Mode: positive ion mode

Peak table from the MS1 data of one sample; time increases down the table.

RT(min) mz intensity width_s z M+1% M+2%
2.75 569.814 4.9e3 2 - - -
2.75 390.109 4.7e3 2 - - -
2.75 437.236 3.6e4 2 1 16 -
2.75 343.537 3.5e4 3 3 67 -
2.75 365.866 3.2e4 2 3 51 -
2.75 263.138 3.2e4 2 - - -
2.75 548.292 2.1e4 2 2 52 -
2.75 456.226 1.7e4 2 - - -
2.75 364.983 1.4e4 2 - - -
2.75 524.202 1.4e4 3 2 49 -
2.75 415.253 1.4e4 2 - - -
2.75 599.388 1.0e4 2 - - -
2.75 349.803 8.9e3 2 3 55 -
2.75 378.514 7.1e3 2 3 53 -
2.75 505.229 6.2e3 2 - - -
2.75 672.840 5.2e3 2 - - -
2.75 236.999 4.9e3 4 - - -
2.76 566.835 1.6e4 2 2 59 -
2.76 418.554 1.6e4 2 3 61 -
2.76 514.805 1.4e4 2 2 66 -
2.76 384.870 7.8e3 2 3 90 -
2.76 627.332 6.5e3 2 - - -
2.76 441.264 6.3e3 2 - - -
2.76 300.201 4.7e3 2 - - -
2.76 525.863 1.1e4 2 - - -
2.76 537.301 1.0e4 2 2 39 -
2.76 563.311 8.8e3 2 3 87 -
2.76 563.643 7.5e3 3 - - -
2.76 450.658 7.2e3 2 2 46 -
2.76 326.170 7.2e3 2 - - -
2.76 522.782 6.9e3 2 - - -
2.76 657.088 6.6e3 2 - - -
2.76 370.853 6.5e3 1 - - -
2.76 656.823 4.9e3 2 - - -
2.77 582.283 2.3e4 3 3 105 -
2.77 343.129 1.0e4 2 - - -
2.77 526.069 9.4e3 2 - - -
2.77 525.665 7.6e3 2 - - -
2.77 446.452 7.3e3 2 2 42 -
2.77 425.711 6.5e3 3 2 48 -
2.77 594.930 5.4e3 2 - - -
2.78 416.200 2.4e4 3 2 41 -
2.78 793.442 1.9e4 2 1 43 11
2.78 277.802 1.7e4 2 - - -
2.78 356.685 1.7e4 2 - - -
2.78 511.295 1.5e4 2 2 54 -
2.78 544.628 1.4e4 2 - - -
2.78 680.361 1.2e4 2 1 35 -
2.78 397.431 8.2e3 1 - - -
2.78 593.321 6.9e3 2 - - -
2.78 545.291 6.0e3 2 - - -
2.78 375.659 5.5e3 2 - - -
2.78 536.537 4.8e3 2 2 84 -
2.78 443.827 9.5e3 2 - - -
2.78 554.280 7.1e3 3 - - -
2.78 446.263 6.4e3 3 - - -
2.78 369.855 6.4e3 3 - - -
2.78 554.028 5.9e3 2 2 82 -
2.78 106.085 5.4e3 2 - - -
2.79 663.885 1.2e4 2 - - -
2.79 706.393 7.1e3 2 - - -
2.79 597.305 5.5e3 3 - - -
2.79 596.653 5.4e3 3 - - -
2.79 375.225 5.0e3 2 - - -
2.79 442.924 2.0e4 2 2 41 -
2.79 372.677 6.8e3 2 - - -
2.79 451.212 6.0e3 2 - - -
2.79 596.646 5.1e3 4 - - -
2.80 347.176 2.9e4 2 3 55 -
2.80 512.274 9.3e3 2 2 59 -
2.80 664.395 8.7e3 3 2 60 -
2.80 583.298 6.7e3 2 - - -
2.80 590.285 5.7e3 3 - - -
2.80 345.183 5.2e3 2 - - -
2.80 298.045 4.9e3 2 - - -
2.80 443.268 2.9e4 3 1 10 -
2.80 520.258 2.1e4 2 - - -
2.80 462.255 1.9e4 2 - - -
2.80 443.611 1.9e4 2 - - -
2.80 292.086 1.8e4 2 1 15 -
2.80 447.594 1.1e4 3 3 73 -
2.80 176.070 6.7e3 2 - - -
2.80 585.268 5.8e3 1 2 70 -
2.80 670.895 5.4e3 2 2 75 -
2.80 403.163 5.4e3 2 - - -
2.80 341.848 5.0e3 2 3 78 -
2.81 366.822 2.1e4 2 3 50 -
2.81 549.732 1.6e4 2 - - -
2.81 447.600 9.5e3 2 - - -
2.81 330.042 7.6e3 2 - - -
2.81 541.746 6.3e3 2 2 68 -
2.81 605.954 5.7e3 2 3 117 -
2.81 703.359 3.6e4 2 1 30 8
2.81 406.677 2.8e4 2 2 37 -
2.81 531.754 1.6e4 3 2 35 -
2.81 772.414 1.6e4 3 1 34 -
2.81 371.658 1.3e4 2 - - -
2.81 438.258 7.6e3 2 - - -
2.81 586.282 7.3e3 2 - - -
2.81 398.699 5.9e3 3 - - -
2.81 363.168 5.4e3 2 - - -
2.81 438.584 4.9e3 2 - - -
2.82 578.307 2.7e4 2 3 96 -
2.82 774.396 2.4e4 2 1 39 -
2.82 433.985 1.6e4 2 2 39 -
2.82 434.233 1.3e4 2 - - -
2.82 771.419 1.2e4 3 - - -
2.82 429.733 8.4e3 2 2 41 -
2.82 405.189 7.5e3 3 - - -
2.82 443.473 5.7e3 2 - - -
2.82 352.184 5.3e3 2 - - -
2.82 469.256 5.0e3 3 - - -
2.82 590.954 4.7e3 3 3 111 -
2.82 405.686 1.1e4 3 2 42 -
2.82 620.783 1.1e4 2 2 71 -
2.82 521.780 9.6e3 2 - - -
2.82 429.478 6.9e3 2 - - -
2.82 270.794 6.7e3 3 - - -
2.82 426.846 5.2e3 2 - - -
2.83 561.321 1.2e4 1 - - -
2.83 424.161 8.3e3 2 2 55 -
2.83 239.966 7.3e3 4 - - -
2.83 232.927 6.0e3 6 - - -
2.83 351.230 5.5e3 2 2 41 -
2.83 747.910 2.7e4 2 2 79 -
2.83 511.594 1.6e4 2 3 74 -
2.83 682.361 1.1e4 2 2 77 -
2.83 670.315 8.7e3 3 2 82 -
2.83 383.948 8.1e3 2 2 46 -
2.83 384.198 7.3e3 2 - - -
2.83 499.948 6.4e3 2 - - -
2.83 459.278 6.0e3 2 - - -
2.83 493.278 4.8e3 2 - - -
2.84 476.306 3.3e4 2 1 19 -
2.84 481.261 2.4e4 2 - - -
2.84 629.636 1.3e4 2 3 122 -
2.84 506.234 2.7e4 2 2 48 -
2.84 431.996 1.4e4 3 - - -
2.84 350.475 1.2e4 2 3 54 -
2.84 376.561 7.8e3 2 3 72 -
2.84 525.205 7.4e3 2 2 50 -
2.84 575.327 5.5e3 2 2 67 -
2.84 451.742 5.4e3 2 - - -
2.84 299.496 5.3e3 3 - - -
2.84 236.995 5.0e3 3 - - -
2.85 307.482 3.0e4 3 2 24 -
2.85 597.986 8.3e3 3 - - -
2.85 308.483 6.8e3 3 - - -
2.85 564.338 6.4e3 3 2 60 -
2.85 441.269 6.2e3 2 - - -
2.85 218.148 5.4e3 4 - - -
2.85 273.951 5.3e3 5 - - -
2.86 541.748 3.6e4 2 1 20 -
2.86 554.264 3.1e4 2 3 82 -
2.86 481.223 2.3e4 2 1 28 -
2.86 565.603 1.3e4 2 - - -
2.86 374.154 1.2e4 2 3 63 -
2.86 830.882 6.4e3 2 - - -
2.86 560.726 6.2e3 2 - - -
2.86 400.183 6.0e3 2 - - -
2.86 430.559 5.4e3 3 - - -
2.86 519.163 5.4e3 2 - - -
2.86 425.439 5.2e3 2 - - -
2.87 500.191 2.5e4 2 2 51 -
2.87 961.424 2.0e4 2 1 45 22
2.87 629.850 2.0e4 2 2 70 -
2.87 333.799 1.8e4 2 3 49 -
2.87 487.554 1.1e4 3 - - -
2.87 566.278 1.1e4 2 - - -
2.87 645.332 8.4e3 2 1 44 -
2.87 492.216 8.2e3 1 - - -
2.87 481.717 7.6e3 2 2 83 -
2.87 491.503 7.3e3 2 - - -
2.87 454.242 7.3e3 3 3 86 -
2.87 501.600 6.2e3 2 3 74 -
2.87 866.323 5.1e3 2 - - -
2.87 425.689 4.8e3 2 - - -
2.87 469.753 3.6e4 2 - - -
2.87 322.553 3.6e4 2 - - -
2.87 469.501 3.3e4 2 2 58 -
2.87 823.339 3.0e4 2 2 84 -
2.87 403.446 2.9e4 2 - - -
2.87 442.560 2.8e4 2 3 80 -
2.87 663.329 2.3e4 2 2 65 -
2.87 815.356 2.2e4 2 2 87 -
2.87 629.843 1.8e4 3 2 78 -
2.87 625.665 1.7e4 2 3 118 -
2.87 543.903 1.4e4 2 3 94 -
2.87 594.804 1.3e4 3 2 60 -
2.87 388.948 1.3e4 2 - - -
2.87 388.697 1.2e4 2 - - -
2.87 406.937 9.8e3 3 - - -
2.87 408.429 9.7e3 2 - - -
2.87 470.252 9.3e3 2 - - -
2.87 541.574 9.2e3 2 - - -
2.87 408.188 8.9e3 2 - - -
2.87 120.080 7.3e3 3 - - -
2.87 785.682 7.1e3 1 2 84 -
2.87 469.241 6.2e3 2 - - -
2.87 808.380 6.0e3 2 - - -
2.87 329.945 5.2e3 2 - - -
2.87 818.860 4.9e3 1 - - -
2.88 531.255 3.1e4 2 3 98 -
2.88 398.693 2.9e4 3 2 61 -
2.88 412.174 2.7e4 1 2 41 -
2.88 398.945 2.7e4 2 2 35 -
2.88 412.430 2.4e4 3 - - -
2.88 322.753 1.6e4 2 - - -
2.88 360.188 1.5e4 2 3 47 -
2.88 826.339 1.3e4 2 - - -
2.88 826.852 1.3e4 3 - - -
2.88 594.798 1.2e4 3 2 66 -
2.88 408.179 9.8e3 3 2 72 -
2.88 565.788 9.5e3 3 - - -
2.88 539.773 9.3e3 1 2 59 -
2.88 394.662 9.3e3 2 - - -
2.88 580.825 7.5e3 1 - - -
2.88 698.369 7.3e3 3 1 41 -
2.88 406.433 7.3e3 2 - - -
2.88 589.332 7.1e3 1 - - -
2.88 365.921 6.9e3 2 - - -
2.88 407.179 6.2e3 3 - - -
2.88 531.787 6.1e3 3 - - -
2.88 403.937 5.7e3 2 2 70 -
2.88 577.559 5.6e3 3 - - -
2.89 487.897 1.1e4 3 - - -
2.89 816.351 9.7e3 2 - - -
2.89 491.736 9.2e3 2 - - -
2.89 328.155 7.7e3 2 3 61 -
2.89 944.498 6.3e3 2 - - -
2.89 562.628 1.1e4 2 3 108 -
2.89 472.754 6.8e3 2 2 58 -
2.89 236.999 5.1e3 5 - - -
2.90 407.954 1.0e4 3 - - -
2.90 577.299 6.3e3 1 2 70 -
2.90 488.240 6.2e3 1 - - -
2.90 407.708 2.1e4 3 - - -
2.90 712.375 1.4e4 2 2 73 -
2.90 542.940 1.2e4 2 3 90 -
2.90 462.742 5.0e3 2 - - -
2.91 553.326 2.6e4 2 2 56 -
2.91 407.459 2.1e4 2 - - -
2.91 255.945 1.2e4 3 - - -
2.91 572.296 4.8e3 2 - - -
2.91 381.868 4.7e3 2 - - -
2.91 423.256 2.7e4 2 2 42 -
2.91 520.332 2.4e4 2 - - -
2.91 777.719 1.5e4 2 3 113 -
2.91 593.287 1.2e4 2 - - -
2.91 593.032 9.8e3 2 2 83 -
2.91 467.240 7.4e3 2 - - -
2.91 790.706 6.5e3 3 - - -
2.91 295.155 5.3e3 2 3 57 -
2.91 474.630 5.2e3 2 - - -
2.91 467.037 4.9e3 3 - - -
2.92 513.903 5.8e3 2 - - -
2.92 126.992 4.8e3 8 - - -
2.92 750.870 1.5e4 3 2 79 -
2.92 572.813 6.3e3 2 - - -
2.93 304.480 3.5e4 2 - - -
2.93 477.921 2.3e4 2 3 79 -
2.93 471.259 2.3e4 2 - - -
2.93 331.649 1.8e4 2 2 33 -
2.93 407.144 1.1e4 2 - - -
2.93 475.184 9.7e3 1 - - -
2.93 775.327 7.3e3 2 - - -
2.93 299.153 6.6e3 2 - - -
2.93 467.197 5.7e3 1 - - -
2.93 716.380 5.7e3 3 2 77 -
2.93 428.230 5.4e3 4 2 81 -
2.93 305.145 5.3e3 2 - - -
2.93 895.440 4.9e3 2 1 48 -
2.93 564.319 3.0e4 2 2 59 -
2.93 471.009 1.7e4 3 2 53 -
2.93 532.618 1.3e4 2 3 85 -
2.93 756.375 1.2e4 2 - - -
2.93 471.507 9.3e3 3 - - -
2.93 528.602 8.6e3 3 3 122 -
2.93 627.675 8.4e3 2 - - -
2.93 239.966 7.3e3 5 - - -
2.93 756.866 5.7e3 2 - - -
2.93 389.201 5.1e3 2 - - -
2.93 575.307 4.7e3 3 - - -
2.94 396.955 1.7e4 2 - - -
2.94 541.288 7.8e3 2 2 59 -
2.94 605.355 7.2e3 2 1 27 -
2.94 634.077 6.6e3 3 2 45 -
2.94 396.705 1.9e4 3 2 47 -
2.94 528.607 1.1e4 2 3 92 -
2.94 441.269 7.9e3 2 - - -
2.94 474.287 6.8e3 2 - - -
2.94 515.953 6.7e3 2 3 86 -
2.94 591.284 5.8e3 4 - - -
2.94 620.790 5.0e3 1 - - -
2.95 400.238 3.3e4 2 3 72 -
2.95 610.846 2.6e4 2 2 58 -
2.95 598.778 2.3e4 2 2 56 -
2.95 514.804 1.5e4 2 2 61 -
2.95 682.801 1.2e4 2 2 80 -
2.95 709.758 8.5e3 2 2 79 -
2.95 411.835 7.1e3 2 - - -
2.95 619.326 5.2e3 2 - - -
2.95 355.384 5.2e3 2 - - -
2.95 663.801 5.0e3 2 - - -
2.95 622.336 4.7e3 2 - - -
2.95 563.280 3.5e4 2 2 54 -
2.95 346.148 3.1e4 2 - - -
2.95 448.431 2.2e4 2 3 56 -
2.95 578.287 2.2e4 4 3 91 -
2.95 442.536 1.9e4 2 3 76 -
2.95 626.805 1.6e4 2 2 70 -
2.95 473.507 1.3e4 2 3 83 -
2.95 412.879 1.0e4 2 - - -
2.95 434.718 9.0e3 3 - - -
2.95 455.533 8.1e3 2 3 92 -
2.95 701.770 6.9e3 2 - - -
2.95 443.456 6.5e3 2 - - -
2.95 517.235 6.2e3 2 - - -
2.95 443.708 5.5e3 2 - - -
2.96 690.789 1.6e4 2 2 110 -
2.96 535.710 8.6e3 2 2 61 -
2.96 357.477 7.5e3 2 - - -
2.96 441.765 7.1e3 2 - - -
2.96 257.975 5.3e3 15 - - -
2.96 272.936 7.6e3 3 - - -
2.96 516.740 7.4e3 3 - - -
2.96 218.148 5.4e3 4 - - -
2.97 244.216 8.3e3 2 - - -
2.97 441.510 6.0e3 2 - - -
2.97 571.995 5.1e3 2 - - -
2.97 564.358 1.6e4 2 - - -
2.97 255.942 1.2e4 16 - - -
2.97 606.843 1.1e4 2 2 62 -
2.97 571.656 1.1e4 2 - - -
2.97 734.350 7.7e3 2 2 87 -
2.97 382.512 5.3e3 2 - - -
2.98 381.845 2.2e4 2 3 66 -
2.98 569.312 1.1e4 2 - - -
2.98 884.514 1.1e4 2 1 48 -
2.98 906.492 7.1e3 2 - - -
2.98 461.741 7.1e3 2 - - -
2.98 621.647 6.2e3 2 - - -
2.98 928.469 5.5e3 2 1 50 -
2.98 497.772 4.8e3 3 - - -
2.98 648.336 2.5e4 2 2 61 -
2.98 441.292 9.7e3 2 - - -
2.98 442.761 9.5e3 2 - - -
2.98 705.848 8.4e3 2 2 65 -
2.98 276.126 6.8e3 2 - - -
2.98 445.208 5.6e3 2 - - -
2.98 498.025 5.4e3 2 - - -
2.99 468.717 3.7e4 2 2 61 -
2.99 624.619 2.2e4 2 3 98 -
2.99 917.449 2.0e4 2 2 88 -
2.99 607.784 1.1e4 2 2 68 -
2.99 375.171 1.0e4 2 - - -
2.99 375.377 1.0e4 2 - - -
2.99 469.472 8.4e3 2 - - -
2.99 440.740 8.3e3 2 - - -
2.99 524.604 7.0e3 3 - - -
2.99 464.972 6.8e3 2 2 46 -
2.99 619.293 6.1e3 2 3 98 -
2.99 637.266 5.8e3 2 3 102 -
2.99 464.723 5.5e3 1 - - -
2.99 465.225 5.5e3 2 - - -
2.99 475.252 5.1e3 2 - - -
2.99 290.941 4.7e3 2 - - -
3.00 337.426 9.0e3 2 - - -
3.00 430.911 6.8e3 2 - - -
3.00 183.185 5.2e3 3 - - -
3.00 432.478 2.8e4 2 - - -
3.00 432.224 2.7e4 3 2 43 -
3.00 664.665 2.2e4 3 3 96 -
3.00 436.756 1.9e4 3 - - -
3.00 576.299 1.4e4 2 2 68 -
3.00 432.724 1.4e4 3 - - -
3.00 665.858 6.9e3 2 2 126 -
3.00 508.486 5.6e3 2 - - -
3.00 508.236 5.6e3 2 2 81 -
3.01 265.220 3.3e4 2 2 44 -
3.01 449.561 1.8e4 3 3 75 -
3.01 577.311 6.3e3 3 - - -
3.01 674.344 5.8e3 2 - - -
3.01 524.786 7.0e3 3 2 66 -
3.01 455.218 6.3e3 2 1 34 -
3.02 241.978 3.7e4 2 - - -
3.02 188.916 1.1e4 2 - - -
3.02 273.955 6.9e3 13 - - -
3.02 528.748 1.6e4 2 2 58 -
3.02 333.828 1.3e4 2 - - -
3.02 272.933 8.6e3 28 - - -
3.02 765.885 5.5e3 2 - - -
3.02 374.178 5.4e3 3 - - -
3.03 874.392 2.9e4 2 - - -
3.03 456.678 2.8e4 2 2 43 -
3.03 437.703 1.4e4 2 2 45 -
3.03 304.788 1.4e4 2 3 45 -
3.03 448.687 6.2e3 1 - - -
3.03 126.990 5.2e3 4 - - -
3.03 475.650 5.2e3 2 - - -
